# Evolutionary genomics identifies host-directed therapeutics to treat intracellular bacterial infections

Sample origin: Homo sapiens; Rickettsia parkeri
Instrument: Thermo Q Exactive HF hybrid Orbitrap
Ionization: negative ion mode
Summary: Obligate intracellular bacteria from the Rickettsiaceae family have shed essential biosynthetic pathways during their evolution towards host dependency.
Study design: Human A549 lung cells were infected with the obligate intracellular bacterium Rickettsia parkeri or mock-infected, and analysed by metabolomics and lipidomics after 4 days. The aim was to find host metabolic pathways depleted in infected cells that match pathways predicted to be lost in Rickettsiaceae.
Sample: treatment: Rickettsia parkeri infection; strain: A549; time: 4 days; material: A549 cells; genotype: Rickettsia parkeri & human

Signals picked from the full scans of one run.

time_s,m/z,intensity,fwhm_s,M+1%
152,289.040,2.0e5,15,-
152,319.990,1.9e5,28,-
152,197.093,4.9e5,24,-
152,299.829,1.3e5,10,33
152,185.093,1.0e5,10,-
153,133.012,1.5e5,2,-
153,102.949,1.4e5,33,-
154,202.108,2.3e5,16,-
154,92.928,1.5e5,16,-
154,275.088,9.7e4,11,-
155,126.936,1.3e5,12,-
156,197.057,4.0e5,11,-
156,153.067,1.3e5,11,-
156,231.045,1.0e5,10,-
156,342.088,3.1e5,9,-
157,133.012,4.2e5,4,-
158,113.024,1.0e5,10,-
158,128.933,9.5e4,11,-
158,132.016,2.4e5,4,-
159,124.982,1.3e5,11,-
159,183.072,1.4e5,5,-
160,183.126,2.2e5,6,-
160,94.995,5.3e5,18,-
160,200.056,2.5e5,21,-
160,226.093,1.5e5,8,-
160,182.046,1.0e5,12,-
161,218.066,1.9e5,15,-
161,183.073,1.6e5,8,-
161,247.028,1.1e5,5,-
161,140.994,4.3e5,35,-
161,132.016,3.5e5,7,-
161,246.061,1.1e5,13,-
162,104.021,1.0e6,7,-
162,176.023,1.5e5,9,-
162,227.013,1.3e5,13,-
162,87.045,2.6e5,5,-
163,142.991,1.3e5,20,-
163,91.020,2.2e5,6,-
164,147.066,4.7e5,5,-
164,230.032,1.2e5,10,-
164,391.923,1.1e5,8,-
164,104.021,1.0e6,3,-
164,176.998,3.0e5,52,-
165,334.901,6.5e5,12,12
165,338.895,2.4e5,11,-
165,166.833,9.4e4,30,-
165,299.932,1.8e5,28,-
165,113.008,1.1e5,18,-
165,174.101,1.1e5,19,-
165,210.036,1.0e5,28,-
165,246.078,1.0e5,24,-
165,391.868,9.5e4,9,-
167,191.073,1.0e6,6,-
167,164.836,7.0e5,41,-
167,190.077,2.3e5,6,-
167,127.001,1.9e5,57,-
167,239.021,9.9e4,8,-
167,220.063,1.2e5,26,-
167,389.871,9.8e4,10,-
168,177.077,2.1e5,5,-
168,117.000,1.1e5,19,-
168,183.067,1.0e5,31,-
168,207.046,9.9e4,8,-
168,112.963,9.4e4,5,-
168,176.055,2.8e5,30,-
168,249.057,1.3e5,9,-
168,301.929,1.3e5,27,-
169,205.050,9.2e5,9,-
169,161.043,3.8e5,8,-
169,132.016,3.4e5,4,-
169,280.084,3.1e5,15,-
169,279.087,1.9e5,10,-
169,160.047,1.8e5,9,-
169,189.038,1.7e5,9,-
169,158.847,1.6e5,13,-
169,233.045,1.6e5,10,-
169,393.920,1.2e5,10,-
169,155.002,1.1e5,12,-
169,256.982,9.2e4,10,-
169,343.924,1.1e6,22,12
169,204.054,7.7e5,8,-
169,175.063,4.7e5,31,-
169,160.935,3.5e5,56,-
169,347.918,3.3e5,22,12
169,145.031,3.0e5,9,-
169,91.020,2.3e5,5,-
169,358.149,2.0e5,19,-
169,203.058,1.8e5,9,-
169,248.061,1.5e5,9,-
169,157.051,1.3e5,10,-
169,232.049,1.3e5,10,-
169,113.008,1.1e5,19,-
170,139.997,1.9e5,35,-
170,183.073,1.8e5,7,-
170,179.014,2.3e5,36,-
171,183.039,3.6e5,4,-
171,90.988,1.7e5,4,-
172,178.018,1.7e5,41,-
173,151.023,1.1e6,19,-
173,132.016,4.9e5,4,-
